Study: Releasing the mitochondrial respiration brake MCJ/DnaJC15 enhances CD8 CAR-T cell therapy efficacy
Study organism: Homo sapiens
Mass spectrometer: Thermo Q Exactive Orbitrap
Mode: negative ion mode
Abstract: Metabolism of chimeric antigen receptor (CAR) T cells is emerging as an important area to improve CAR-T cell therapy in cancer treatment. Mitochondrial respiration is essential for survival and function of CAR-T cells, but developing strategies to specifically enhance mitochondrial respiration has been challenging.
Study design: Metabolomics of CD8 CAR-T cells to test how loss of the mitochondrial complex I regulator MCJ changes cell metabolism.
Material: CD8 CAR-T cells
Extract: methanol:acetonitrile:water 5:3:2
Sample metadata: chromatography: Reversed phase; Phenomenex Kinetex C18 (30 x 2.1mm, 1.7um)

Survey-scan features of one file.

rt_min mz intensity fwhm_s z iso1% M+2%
0.70 113.047 4.2e3 15 - - -
0.71 281.249 2.4e5 2 1 20 -
0.71 88.039 7.1e4 10 1 5 -
0.71 71.012 7.0e4 5 - - -
0.71 73.028 6.7e4 12 - - -
0.71 162.841 1.9e4 14 - - -
0.71 723.478 6.9e3 9 1 41 -
0.71 166.834 6.1e3 16 - - -
0.71 747.478 5.9e3 7 2 88 -
0.72 132.867 6.1e4 9 - - -
0.72 113.054 1.8e4 12 - - -
0.72 269.249 1.5e4 2 - - -
0.72 375.293 1.1e4 18 1 36 -
0.72 329.288 1.1e4 16 - - -
0.72 519.391 9.1e3 12 - - -
0.72 374.245 8.6e3 15 - - -
0.72 149.993 5.5e3 13 - - -
0.72 200.805 3.5e3 18 - - -
0.73 101.023 2.6e5 5 - - -
0.73 198.808 6.3e3 18 - - -
0.73 180.059 4.7e3 13 - - -
0.75 116.933 1.7e5 6 - - -
0.75 74.023 2.9e4 18 - - -
0.75 295.264 2.7e4 2 - - -
0.75 147.029 1.1e4 16 - - -
0.75 467.286 9.3e3 9 1 37 -
0.75 242.176 7.4e3 3 - - -
0.75 520.393 4.6e3 9 - - -
0.75 148.043 3.7e3 14 - - -
0.76 114.935 3.6e5 5 - - -
0.76 103.039 1.0e5 6 - - -
0.76 221.800 2.2e4 23 - - -
0.76 98.948 1.9e4 8 - - -
0.76 158.911 1.6e4 13 - - -
0.76 390.313 1.5e4 17 - - -
0.76 534.409 7.3e3 11 - - -
0.76 617.482 5.2e3 5 - - -
0.76 443.242 5.1e3 7 - - -
0.76 449.294 4.4e3 10 1 34 -
0.76 723.980 4.2e3 11 - - -
0.77 89.023 1.4e6 4 - - -
0.77 283.264 4.5e5 2 1 18 1
0.77 135.893 6.4e4 10 - - -
0.77 113.023 4.5e4 10 - - -
0.77 85.028 1.9e4 23 - - -
0.77 407.265 6.6e3 12 - - -
0.77 474.388 4.3e3 7 - - -
0.77 365.266 3.8e3 4 - - -
0.77 130.086 1.4e5 5 - - -
0.77 115.916 1.3e4 17 - - -
0.77 188.902 7.1e3 20 - - -
0.78 389.309 5.4e4 17 - - -
0.78 253.093 8.3e3 13 - - -
0.78 160.867 4.3e3 14 - - -
0.79 71.012 7.0e4 9 - - -
0.79 99.007 9.7e3 3 - - -
0.80 113.925 9.4e4 6 - - -
0.80 225.061 3.8e3 13 - - -
0.81 100.932 2.2e5 28 - - -
0.81 73.028 7.2e4 5 - - -
0.81 99.924 5.5e4 12 - - -
0.81 127.000 4.0e4 3 - - -
0.81 115.915 1.5e4 13 - - -
0.81 216.830 6.0e3 22 - - -
0.81 208.921 4.2e3 17 - - -
0.81 156.943 3.1e3 12 - - -
0.83 116.933 1.7e5 7 - - -
0.83 117.918 5.3e4 13 - - -
0.83 113.023 3.9e4 5 - - -
0.83 115.924 1.2e4 27 - - -
0.83 245.093 3.5e3 14 - - -
0.84 73.028 7.0e4 3 - - -
0.84 99.007 9.3e3 4 - - -
0.85 116.919 1.9e5 11 - - -
0.85 123.901 1.9e5 24 - - -
0.85 127.896 2.5e4 24 - - -
0.85 100.925 6.9e3 11 - - -
0.86 113.925 9.2e4 3 - - -
0.86 87.007 6.1e4 3 - - -
0.86 99.924 5.6e4 5 - - -
0.86 106.979 8.5e3 10 - - -
0.86 494.124 3.9e3 14 - - -
0.86 268.801 3.5e3 15 - - -
0.86 473.220 3.5e3 10 - - -
0.87 197.807 2.8e5 18 - - -
0.87 195.810 2.2e5 18 1 3 -
0.87 199.804 1.3e5 18 - - -
0.87 132.922 2.9e4 29 - - -
0.87 201.801 2.9e4 19 - - -
0.87 160.841 2.4e4 19 - - -
0.87 162.838 2.3e4 19 - - -
0.87 257.819 1.8e4 12 - - -
0.87 255.822 1.8e4 14 - - -
0.87 193.815 1.3e4 18 - - -
0.87 100.945 1.1e4 10 - - -
0.87 490.130 1.1e4 8 1 26 99
0.87 291.786 7.6e3 11 - - -
0.87 219.845 6.6e3 16 - - -
0.87 174.950 6.2e3 13 - - -
0.87 259.816 5.9e3 15 - - -
